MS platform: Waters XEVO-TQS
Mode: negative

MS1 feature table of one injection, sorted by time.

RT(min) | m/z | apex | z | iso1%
7.88 | 119.073 | 1.9e6 | - | -
7.92 | 124.195 | 3.2e6 | - | -
7.92 | 301.467 | 3.0e6 | - | -
7.92 | 94.616 | 2.7e6 | - | -
7.97 | 195.132 | 1.3e7 | - | -
7.97 | 194.812 | 1.3e7 | - | -
7.97 | 195.004 | 1.2e7 | - | -
7.97 | 194.876 | 1.1e7 | - | -
7.97 | 194.555 | 1.1e7 | - | -
7.97 | 194.940 | 1.0e7 | - | -
7.97 | 194.491 | 9.9e6 | - | -
7.97 | 194.619 | 9.2e6 | - | -
7.97 | 195.196 | 8.8e6 | - | -
7.97 | 195.260 | 8.3e6 | - | -
7.97 | 194.427 | 6.5e6 | - | -
7.97 | 175.221 | 6.3e6 | - | -
7.97 | 314.718 | 6.0e6 | - | -
7.97 | 314.910 | 5.9e6 | - | -
7.97 | 314.654 | 5.8e6 | - | -
7.97 | 314.526 | 5.7e6 | - | -
7.97 | 314.847 | 5.4e6 | - | -
7.97 | 174.517 | 5.4e6 | - | -
7.97 | 314.398 | 4.9e6 | - | -
7.97 | 314.975 | 4.9e6 | - | -
7.97 | 314.462 | 4.5e6 | - | -
7.97 | 315.039 | 3.6e6 | - | -
7.97 | 178.614 | 3.2e6 | - | -
7.97 | 325.537 | 2.9e6 | - | -
8.01 | 115.360 | 9.3e6 | - | -
8.01 | 254.670 | 7.1e6 | - | -
8.01 | 296.602 | 4.8e6 | - | -
8.01 | 238.729 | 4.5e6 | - | -
8.01 | 297.050 | 3.8e6 | - | -
8.01 | 238.985 | 3.5e6 | - | -
8.01 | 254.606 | 3.3e6 | - | -
8.01 | 394.418 | 2.8e6 | - | -
8.01 | 392.177 | 2.8e6 | - | -
8.01 | 238.793 | 2.5e6 | - | -
8.01 | 392.561 | 2.1e6 | - | -
8.06 | 294.937 | 1.4e7 | - | -
8.06 | 214.530 | 1.4e7 | - | -
8.06 | 205.375 | 1.3e7 | - | -
8.06 | 212.929 | 1.3e7 | - | -
8.06 | 214.594 | 1.3e7 | - | -
8.06 | 294.553 | 1.2e7 | - | -
8.06 | 215.042 | 1.2e7 | - | -
8.06 | 212.993 | 1.2e7 | - | -
8.06 | 212.673 | 1.2e7 | - | -
8.06 | 295.001 | 1.2e7 | - | -
8.06 | 294.681 | 1.2e7 | - | -
8.06 | 294.809 | 1.2e7 | - | -
8.06 | 294.873 | 1.1e7 | - | -
8.06 | 205.311 | 1.1e7 | - | -
8.06 | 204.223 | 1.1e7 | - | -
8.06 | 294.617 | 1.0e7 | - | -
8.06 | 294.489 | 1.0e7 | - | -
8.06 | 292.633 | 1.0e7 | - | -
8.06 | 294.361 | 9.9e6 | - | -
8.06 | 212.481 | 9.9e6 | - | -
8.06 | 292.697 | 9.9e6 | - | -
8.06 | 294.425 | 9.8e6 | - | -
8.06 | 292.889 | 9.8e6 | - | -
8.06 | 206.207 | 9.7e6 | - | -
8.06 | 212.737 | 9.7e6 | - | -
8.06 | 294.233 | 9.6e6 | - | -
8.06 | 292.505 | 9.6e6 | - | -
8.06 | 294.297 | 9.3e6 | - | -
8.06 | 292.761 | 8.8e6 | - | -
8.06 | 207.936 | 8.8e6 | - | -
8.06 | 214.338 | 8.7e6 | - | -
8.06 | 292.441 | 8.5e6 | - | -
8.06 | 292.569 | 8.4e6 | - | -
8.06 | 203.262 | 8.3e6 | - | -
8.06 | 303.836 | 8.1e6 | - | -
8.06 | 292.825 | 8.0e6 | - | -
8.06 | 205.247 | 7.5e6 | - | -
8.06 | 208.000 | 7.5e6 | - | -
8.06 | 207.808 | 7.4e6 | - | -
8.06 | 296.410 | 7.4e6 | - | -
8.06 | 207.488 | 7.4e6 | - | -
8.06 | 207.872 | 7.4e6 | - | -
8.06 | 296.474 | 7.3e6 | - | -
8.06 | 207.744 | 7.1e6 | - | -
8.06 | 296.986 | 7.1e6 | - | -
8.06 | 303.259 | 7.1e6 | - | -
8.06 | 296.730 | 7.1e6 | - | -
8.06 | 295.065 | 7.0e6 | - | -
8.06 | 207.680 | 7.0e6 | - | -
8.06 | 296.666 | 7.0e6 | - | -
8.06 | 292.953 | 6.8e6 | - | -
8.06 | 303.516 | 6.8e6 | - | -
8.06 | 303.323 | 6.7e6 | - | -
8.06 | 212.353 | 6.6e6 | - | -
8.06 | 303.579 | 6.5e6 | - | -
8.06 | 296.538 | 6.4e6 | - | -
8.06 | 292.377 | 6.4e6 | - | -
8.06 | 304.028 | 6.3e6 | - | -
8.06 | 208.064 | 6.2e6 | - | -
8.06 | 207.616 | 6.1e6 | - | -
8.06 | 292.249 | 6.1e6 | - | -
8.06 | 296.858 | 5.9e6 | - | -
8.06 | 296.922 | 5.9e6 | - | -
8.06 | 303.964 | 5.7e6 | - | -
8.06 | 293.017 | 5.5e6 | - | -
8.06 | 296.346 | 5.5e6 | - | -
8.06 | 301.659 | 5.5e6 | - | -
8.06 | 207.552 | 5.5e6 | - | -
8.06 | 293.081 | 5.4e6 | - | -
8.06 | 303.195 | 5.3e6 | - | -
8.06 | 294.169 | 5.3e6 | - | -
8.06 | 207.360 | 5.2e6 | - | -
8.06 | 295.129 | 5.1e6 | - | -
8.06 | 305.436 | 5.0e6 | - | -
8.06 | 292.312 | 5.0e6 | - | -
8.06 | 305.820 | 4.8e6 | - | -
8.06 | 207.424 | 4.8e6 | - | -
8.06 | 296.794 | 4.8e6 | - | -
8.06 | 293.145 | 4.7e6 | - | -
8.06 | 214.210 | 4.7e6 | - | -
8.06 | 296.218 | 4.7e6 | - | -
8.06 | 296.282 | 4.6e6 | - | -
8.06 | 204.287 | 4.4e6 | - | -
8.06 | 213.185 | 4.3e6 | - | -
8.06 | 301.851 | 4.2e6 | - | -
8.06 | 297.114 | 4.1e6 | - | -
8.06 | 301.787 | 3.8e6 | - | -
8.06 | 392.305 | 3.8e6 | - | -
8.06 | 123.427 | 3.8e6 | - | -
8.06 | 301.595 | 3.5e6 | - | -
8.06 | 301.915 | 3.4e6 | - | -
8.06 | 208.128 | 3.3e6 | - | -
8.06 | 126.116 | 3.2e6 | - | -
8.06 | 305.628 | 3.1e6 | - | -
8.06 | 301.339 | 3.1e6 | - | -
8.06 | 305.372 | 3.0e6 | - | -
8.06 | 305.884 | 2.9e6 | - | -
8.06 | 394.610 | 2.6e6 | - | -
8.06 | 305.244 | 2.5e6 | - | -
8.06 | 394.674 | 2.3e6 | - | -
8.10 | 206.271 | 3.5e6 | - | -
8.10 | 392.689 | 2.3e6 | - | -
8.10 | 466.881 | 1.7e6 | - | -
8.14 | 211.009 | 4.0e6 | - | -
8.14 | 210.689 | 2.9e6 | - | -
8.14 | 312.414 | 1.8e6 | - | -
8.23 | 210.753 | 3.2e6 | - | -
8.23 | 210.625 | 3.1e6 | - | -
8.23 | 211.073 | 2.8e6 | - | -
8.23 | 210.881 | 2.8e6 | - | -
8.28 | 133.415 | 2.7e6 | - | -
8.28 | 297.370 | 2.0e6 | - | -
8.32 | 190.458 | 1.4e7 | - | -
8.32 | 191.354 | 1.2e7 | - | -
8.32 | 190.394 | 6.8e6 | - | -
8.32 | 191.418 | 6.5e6 | - | -
8.32 | 191.482 | 3.8e6 | - | -
8.32 | 151.213 | 1.6e6 | - | -
8.36 | 133.030 | 1.3e7 | - | -
8.36 | 133.351 | 4.1e6 | - | -
8.36 | 218.947 | 2.7e6 | - | -
8.36 | 123.363 | 2.2e6 | - | -
8.36 | 132.390 | 2.1e6 | - | -
8.36 | 312.798 | 1.6e6 | - | -
8.36 | 450.302 | 1.5e6 | - | -
8.41 | 132.518 | 6.0e6 | - | -
8.41 | 140.969 | 4.3e6 | - | -
8.41 | 132.454 | 3.6e6 | - | -
8.45 | 119.009 | 3.1e6 | - | -
8.45 | 201.022 | 1.6e6 | - | -
8.45 | 154.606 | 1.4e6 | - | -
8.50 | 312.990 | 1.7e6 | - | -
8.54 | 165.234 | 3.4e6 | - | -
8.54 | 164.786 | 3.4e6 | - | -
8.54 | 164.978 | 3.3e6 | - | -
8.54 | 164.529 | 2.4e6 | - | -
8.54 | 164.593 | 2.4e6 | - | -
8.54 | 154.734 | 1.8e6 | - | -
8.54 | 233.031 | 1.7e6 | - | -
8.54 | 120.866 | 1.5e6 | - | -
8.58 | 165.042 | 3.2e6 | - | -
8.58 | 449.917 | 2.0e6 | - | -
8.58 | 126.180 | 1.9e6 | - | -
8.63 | 173.236 | 3.1e6 | - | -
8.63 | 164.658 | 2.4e6 | - | -
8.63 | 301.467 | 2.2e6 | - | -
8.63 | 195.196 | 1.7e6 | - | -
8.63 | 119.265 | 1.4e6 | - | -
8.63 | 212.225 | 1.2e6 | - | -
8.67 | 164.722 | 3.7e6 | - | -
8.67 | 173.172 | 3.6e6 | - | -
8.67 | 164.850 | 3.2e6 | - | -
8.67 | 95.320 | 2.8e6 | - | -
8.67 | 164.465 | 1.8e6 | - | -
8.67 | 154.542 | 1.2e6 | - | -
8.71 | 154.990 | 2.1e6 | - | -
8.71 | 140.521 | 1.8e6 | - | -
8.71 | 76.945 | 1.7e6 | - | -
8.71 | 155.118 | 1.7e6 | - | -
8.76 | 165.170 | 3.0e6 | - | -
8.76 | 325.985 | 1.9e6 | - | -
8.76 | 196.988 | 1.5e6 | - | -
8.76 | 293.081 | 1.3e6 | - | -
8.80 | 165.106 | 2.9e6 | - | -
8.80 | 196.732 | 1.9e6 | - | -
8.80 | 128.037 | 1.3e6 | - | -
8.80 | 294.233 | 1.1e6 | - | -
8.85 | 172.788 | 4.3e6 | - | -
8.85 | 173.108 | 3.7e6 | - | -
8.85 | 195.132 | 3.2e6 | - | -
8.85 | 178.550 | 1.7e6 | - | -
8.85 | 128.101 | 1.5e6 | - | -
8.85 | 204.287 | 1.5e6 | - | -
8.85 | 312.734 | 1.4e6 | - | -
8.85 | 293.145 | 1.2e6 | - | -
8.89 | 195.004 | 2.3e6 | - | -
8.89 | 172.468 | 2.3e6 | - | -
8.89 | 196.668 | 1.9e6 | - | -
8.89 | 207.616 | 1.8e6 | - | -
8.89 | 197.180 | 1.6e6 | - | -
8.89 | 314.398 | 9.2e5 | - | -
8.93 | 303.259 | 2.5e6 | - | -
8.93 | 253.069 | 1.6e6 | - | -
8.93 | 255.630 | 1.5e6 | - | -
8.93 | 312.542 | 1.4e6 | - | -
8.93 | 123.363 | 1.4e6 | - | -
8.93 | 339.813 | 1.3e6 | - | -
8.98 | 233.096 | 2.3e6 | - | -
8.98 | 154.606 | 2.3e6 | - | -
8.98 | 172.404 | 1.9e6 | - | -
8.98 | 305.756 | 1.3e6 | - | -
8.98 | 303.131 | 1.1e6 | - | -
9.02 | 94.872 | 7.1e6 | - | -
9.02 | 172.916 | 3.6e6 | - | -
9.02 | 196.604 | 2.1e6 | - | -
9.02 | 154.926 | 2.1e6 | - | -
9.02 | 155.182 | 1.9e6 | - | -
9.02 | 312.670 | 1.9e6 | - | -
9.02 | 292.569 | 1.9e6 | - | -
9.02 | 196.476 | 1.7e6 | - | -
9.02 | 314.142 | 1.3e6 | - | -
9.02 | 312.414 | 1.2e6 | - | -
9.02 | 197.052 | 1.2e6 | - | -
9.07 | 172.596 | 3.7e6 | - | -
9.07 | 173.044 | 3.3e6 | - | -
9.07 | 154.670 | 3.3e6 | - | -
9.07 | 165.298 | 2.0e6 | - | -
9.07 | 232.903 | 1.9e6 | - | -
9.07 | 301.531 | 1.4e6 | - | -
9.07 | 77.073 | 1.4e6 | - | -
9.07 | 208.896 | 1.3e6 | - | -
9.07 | 116.320 | 1.2e6 | - | -
9.11 | 172.660 | 3.6e6 | - | -
9.11 | 172.532 | 3.3e6 | - | -
9.11 | 208.128 | 1.8e6 | - | -
9.11 | 155.246 | 1.3e6 | - | -
9.11 | 214.274 | 1.2e6 | - | -
9.15 | 232.647 | 3.0e6 | - | -
9.15 | 125.540 | 2.3e6 | - | -
9.15 | 155.054 | 2.1e6 | - | -
9.15 | 294.425 | 1.7e6 | - | -
9.15 | 206.271 | 1.6e6 | - | -
9.15 | 305.884 | 1.6e6 | - | -
9.15 | 294.489 | 1.5e6 | - | -
9.15 | 232.583 | 1.3e6 | - | -
9.15 | 314.462 | 1.2e6 | - | -
9.20 | 140.841 | 2.5e6 | - | -
9.20 | 196.924 | 1.9e6 | - | -
9.20 | 207.488 | 1.5e6 | - | -
9.24 | 303.708 | 1.8e6 | - | -
9.24 | 96.985 | 1.1e6 | - | -
9.29 | 94.680 | 4.9e6 | - | -
9.29 | 172.980 | 3.9e6 | - | -
9.29 | 172.852 | 3.7e6 | - | -
9.29 | 154.478 | 2.2e6 | - | -
9.29 | 451.198 | 1.6e6 | - | -
9.33 | 94.744 | 5.2e6 | - | -
9.33 | 264.849 | 1.5e6 | - | -
9.33 | 207.552 | 1.2e6 | - | -
9.37 | 94.808 | 7.0e6 | - | -
9.37 | 94.936 | 7.0e6 | - | -
9.37 | 95.000 | 6.3e6 | - | -
9.37 | 95.192 | 6.3e6 | - | -
9.37 | 94.488 | 4.5e6 | - | -
9.37 | 94.552 | 4.2e6 | - | -
9.37 | 296.474 | 1.9e6 | - | -
9.46 | 196.796 | 1.8e6 | - | -
9.46 | 479.043 | 1.6e6 | - | -
9.46 | 292.441 | 1.5e6 | - | -
9.46 | 154.798 | 1.4e6 | - | -
9.46 | 292.312 | 1.1e6 | - | -
9.51 | 119.201 | 2.6e6 | - | -
9.51 | 212.289 | 1.9e6 | - | -
9.51 | 216.963 | 1.8e6 | - | -
9.51 | 632.604 | 1.5e6 | - | -
9.51 | 124.259 | 1.1e6 | - | -
9.55 | 94.616 | 6.0e6 | - | -
9.55 | 450.814 | 1.6e6 | - | -
9.55 | 77.201 | 1.4e6 | - | -
9.59 | 118.561 | 2.0e6 | - | -
9.59 | 340.069 | 1.6e6 | - | -
9.64 | 95.128 | 6.1e6 | - | -
9.64 | 216.514 | 1.9e6 | - | -
9.64 | 76.497 | 1.7e6 | - | -
9.64 | 294.233 | 1.5e6 | - | -
9.68 | 118.497 | 2.6e6 | - | -
9.68 | 216.899 | 2.4e6 | - | -
9.68 | 146.731 | 1.6e6 | - | -
9.68 | 479.427 | 1.0e6 | - | -
9.72 | 95.256 | 5.1e6 | - | -
9.72 | 268.946 | 1.3e6 | - | -
9.77 | 95.064 | 6.5e6 | - | -
9.77 | 312.670 | 2.0e6 | - | -
9.77 | 312.990 | 1.9e6 | - | -
9.77 | 340.389 | 1.8e6 | - | -
9.77 | 76.561 | 1.8e6 | - | -
9.81 | 125.476 | 2.4e6 | - | -
9.81 | 312.926 | 1.8e6 | - | -
9.81 | 77.137 | 1.8e6 | - | -
9.81 | 252.941 | 1.6e6 | - | -
9.81 | 327.330 | 1.2e6 | - | -
9.86 | 94.424 | 2.9e6 | - | -
9.86 | 266.641 | 1.2e6 | - | -
9.90 | 313.246 | 2.5e6 | - | -
9.90 | 118.561 | 2.1e6 | - | -
9.90 | 216.707 | 1.7e6 | - | -
9.90 | 227.270 | 1.4e6 | - | -
9.94 | 313.182 | 2.3e6 | - | -
9.94 | 76.689 | 2.3e6 | - | -
9.94 | 223.685 | 1.3e6 | - | -
9.99 | 140.649 | 3.1e6 | - | -
9.99 | 223.621 | 2.7e6 | - | -
9.99 | 212.801 | 2.4e6 | - | -
9.99 | 118.881 | 2.3e6 | - | -
9.99 | 265.169 | 1.6e6 | - | -
10.03 | 146.923 | 2.4e6 | - | -
10.03 | 227.014 | 1.6e6 | - | -
10.08 | 269.202 | 2.8e6 | - | -
10.08 | 119.137 | 2.6e6 | - | -
10.08 | 118.753 | 2.4e6 | - | -
10.08 | 227.206 | 2.1e6 | - | -
10.08 | 341.285 | 1.7e6 | - | -
10.08 | 421.111 | 1.7e6 | - | -
10.12 | 268.882 | 2.4e6 | - | -
10.12 | 76.945 | 2.2e6 | - | -
10.12 | 214.402 | 1.5e6 | - | -
10.12 | 340.773 | 1.3e6 | - | -
10.16 | 281.365 | 4.2e6 | - | -
10.16 | 212.865 | 2.0e6 | - | -
10.16 | 223.493 | 1.2e6 | - | -
10.21 | 118.689 | 2.2e6 | - | -
10.21 | 178.422 | 2.0e6 | - | -
10.21 | 172.724 | 1.9e6 | - | -
10.21 | 285.143 | 1.8e6 | - | -
10.21 | 147.051 | 1.5e6 | - | -
10.21 | 451.774 | 1.3e6 | - | -
10.25 | 119.073 | 3.3e6 | - | -
10.25 | 266.833 | 2.4e6 | - | -
10.30 | 326.946 | 3.7e6 | - | -
10.30 | 146.795 | 2.6e6 | - | -
10.30 | 264.913 | 2.2e6 | - | -
10.30 | 269.394 | 2.1e6 | - | -
10.30 | 451.902 | 1.8e6 | - | -
10.30 | 341.221 | 1.7e6 | - | -
10.30 | 341.093 | 1.2e6 | - | -
10.34 | 327.010 | 4.3e6 | - | -
10.34 | 179.831 | 2.5e6 | - | -
10.34 | 284.694 | 1.9e6 | - | -
10.34 | 140.521 | 1.5e6 | - | -
10.38 | 324.449 | 2.5e6 | - | -
10.38 | 179.959 | 2.3e6 | - | -
10.38 | 420.983 | 2.0e6 | - | -
10.38 | 266.769 | 1.9e6 | - | -
10.38 | 340.965 | 1.9e6 | - | -
10.38 | 284.950 | 1.6e6 | - | -
10.38 | 313.310 | 1.5e6 | - | -
10.43 | 146.859 | 2.5e6 | - | -
10.43 | 268.754 | 2.2e6 | - | -
10.43 | 313.374 | 2.0e6 | - | -
10.43 | 180.279 | 1.8e6 | - | -
10.43 | 479.875 | 1.6e6 | - | -
10.43 | 298.010 | 1.6e6 | - | -
10.43 | 298.906 | 1.3e6 | - | -
10.47 | 265.233 | 1.4e6 | - | -
10.52 | 313.054 | 2.5e6 | - | -
10.52 | 267.025 | 2.3e6 | - | -
10.52 | 281.301 | 2.0e6 | - | -
10.52 | 266.705 | 2.0e6 | - | -
10.52 | 252.877 | 1.8e6 | - | -
10.52 | 227.462 | 1.7e6 | - | -
10.56 | 452.222 | 3.3e6 | - | -
10.56 | 341.349 | 2.1e6 | - | -
10.56 | 253.005 | 2.0e6 | - | -
10.56 | 125.476 | 1.9e6 | - | -
10.56 | 264.785 | 1.7e6 | - | -
10.56 | 147.244 | 1.4e6 | - | -
10.60 | 118.945 | 3.1e6 | - | -
10.60 | 340.517 | 2.6e6 | - | -
10.60 | 241.162 | 1.4e6 | - | -
10.65 | 340.389 | 3.3e6 | - | -
10.65 | 326.561 | 2.7e6 | - | -
